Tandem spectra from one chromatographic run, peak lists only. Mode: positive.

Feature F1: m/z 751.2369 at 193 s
110.0698 | 0.04; 120.0801 | 0.04; 151.0397 | 0.17; 379.1171 | 0.19; 393.2315 | 0.04; 393.3072 | 0.08; 395.1117 | 0.34; 396.1117 | 0.06; 397.1289 | 0.09; 397.1739 | 0.10; 540.1671 | 0.08; 597.1739 | 0.05; 633.1644 | 0.06; 655.3073 | 0.08; 719.2085 | 0.09; 720.2174 | 0.04; 731.2070 | 0.06; 748.2176 | 0.06; 749.2170 | 0.74; 751.2361 | 1.00.

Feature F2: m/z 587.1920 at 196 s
131.0479 | 0.05; 137.0594 | 0.36; 147.0430 | 0.03; 151.0392 | 1.00; 152.0422 | 0.10; 161.0599 | 0.03; 163.0757 | 0.05; 175.0386 | 0.11; 199.0399 | 0.08; 201.0578 | 0.04; 203.0721 | 0.04; 231.0652 | 0.23; 257.0806 | 0.09; 259.0943 | 0.05; 283.0963 | 0.06; 293.0788 | 0.06; 295.1011 | 0.04; 297.1126 | 0.14; 311.0923 | 0.05; 320.1044 | 0.04; 321.1124 | 0.11; 323.1261 | 0.04; 339.0888 | 0.06; 341.1071 | 0.06; 359.1269 | 0.04; 369.1150 | 0.03; 389.1387 | 0.03; 401.1414 | 0.04; 417.1325 | 0.08; 419.1478 | 0.03; 429.1349 | 0.09; 445.1280 | 0.04; 463.1424 | 0.04; 525.1885 | 0.04; 558.0184 | 0.12; 587.1934 | 0.06.

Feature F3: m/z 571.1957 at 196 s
137.0596 | 0.23; 138.0616 | 0.08; 147.0452 | 0.20; 151.0386 | 1.00; 152.0423 | 0.13; 175.0741 | 0.06; 199.0407 | 0.05; 231.0647 | 0.11; 257.0808 | 0.11; 265.0905 | 0.06; 269.0793 | 0.05; 277.0847 | 0.07; 283.0945 | 0.05; 297.1101 | 0.13; 309.1081 | 0.07; 313.1582 | 0.05; 320.0988 | 0.06; 321.1133 | 0.15; 333.1146 | 0.07; 335.1283 | 0.06; 344.1076 | 0.06; 373.1471 | 0.07; 397.1090 | 0.09; 401.1363 | 0.09; 410.1919 | 0.07; 415.1098 | 0.06; 427.2242 | 0.20; 428.2194 | 0.06; 429.1315 | 0.11; 447.1398 | 0.06; 507.1758 | 0.06; 521.1539 | 0.07; 553.1838 | 0.05; 554.1873 | 0.07; 569.3266 | 0.06; 571.1964 | 0.06.

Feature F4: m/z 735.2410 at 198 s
147.0475 | 0.04; 151.0381 | 0.14; 343.1549 | 0.03; 353.1403 | 0.03; 361.2837 | 0.05; 379.1143 | 1.00; 380.1168 | 0.33; 381.1225 | 0.07; 395.1101 | 0.12; 497.1550 | 0.03; 689.2064 | 0.03; 733.2255 | 0.46; 735.2371 | 0.31.

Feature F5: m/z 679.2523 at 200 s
131.0482 | 0.04; 137.0244 | 0.15; 137.0595 | 0.21; 151.0386 | 1.00; 152.0453 | 0.06; 217.0845 | 0.03; 217.1227 | 0.04; 259.0973 | 0.08; 281.0817 | 0.04; 293.0770 | 0.04; 297.1117 | 0.11; 307.0923 | 0.04; 309.1161 | 0.03; 311.1341 | 0.05; 313.1079 | 0.04; 321.1094 | 0.04; 323.1277 | 0.04; 326.1124 | 0.07; 337.1143 | 0.03; 339.1225 | 0.17; 359.1277 | 0.03; 365.1364 | 0.04; 390.1108 | 0.03; 483.1790 | 0.03; 557.2134 | 0.04.

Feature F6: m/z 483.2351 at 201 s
140.0690 | 0.11; 151.0393 | 0.15; 153.0564 | 0.04; 273.0723 | 0.07; 483.2361 | 1.00.

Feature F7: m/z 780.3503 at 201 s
147.0440 | 0.13; 151.0398 | 0.05; 208.0973 | 0.25; 279.1710 | 0.08; 325.1051 | 0.03; 396.1897 | 0.04; 410.1923 | 0.05; 616.3017 | 0.16; 617.3070 | 0.05; 632.3071 | 0.04; 634.3123 | 1.00; 635.3129 | 0.35; 636.3154 | 0.09; 723.2676 | 0.03; 777.2839 | 0.04; 778.3057 | 0.04; 780.3571 | 0.08.

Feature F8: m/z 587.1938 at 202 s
137.0231 | 0.04; 137.0611 | 0.03; 151.0391 | 1.00; 152.0426 | 0.10; 195.0828 | 0.04; 212.0845 | 0.03; 223.0771 | 0.05; 227.1077 | 0.05; 240.0778 | 0.04; 255.1028 | 0.24; 256.1078 | 0.05; 257.1115 | 0.04; 283.0965 | 0.47; 284.1000 | 0.07; 407.1504 | 0.25; 408.1542 | 0.08; 409.1598 | 0.04; 558.0171 | 0.09.

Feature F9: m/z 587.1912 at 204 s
151.0390 | 1.00; 152.0421 | 0.11; 195.0793 | 0.04; 223.0772 | 0.03; 255.1026 | 0.18; 256.1053 | 0.03; 283.0972 | 0.25; 284.0996 | 0.05; 389.1391 | 0.03; 407.1488 | 0.13; 558.0196 | 0.03.

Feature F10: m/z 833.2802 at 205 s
151.0396 | 1.00; 152.0419 | 0.07; 153.0543 | 0.17; 259.0958 | 0.03; 299.0899 | 0.05; 325.1035 | 0.07; 339.1251 | 0.03; 365.1378 | 0.03; 515.1761 | 0.04; 681.2265 | 0.17; 682.2369 | 0.04; 683.2356 | 0.05; 813.2578 | 0.03; 831.2748 | 0.03.

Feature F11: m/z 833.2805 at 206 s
151.0393 | 1.00; 152.0429 | 0.10; 153.0547 | 0.18; 259.0978 | 0.06; 299.0905 | 0.05; 339.1253 | 0.05; 681.2333 | 0.18; 682.2343 | 0.05; 813.2566 | 0.05.

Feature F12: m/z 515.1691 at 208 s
137.0611 | 0.23; 151.0398 | 0.13; 221.0558 | 0.03; 239.0728 | 0.14; 240.0697 | 0.04; 267.0656 | 0.70; 268.0696 | 0.11; 282.0521 | 0.04; 358.0847 | 0.04; 359.0586 | 0.04; 359.1259 | 0.06; 376.0999 | 0.06; 391.0791 | 0.07; 391.1172 | 1.00; 392.1214 | 0.17; 393.1212 | 0.06; 515.1662 | 0.09.
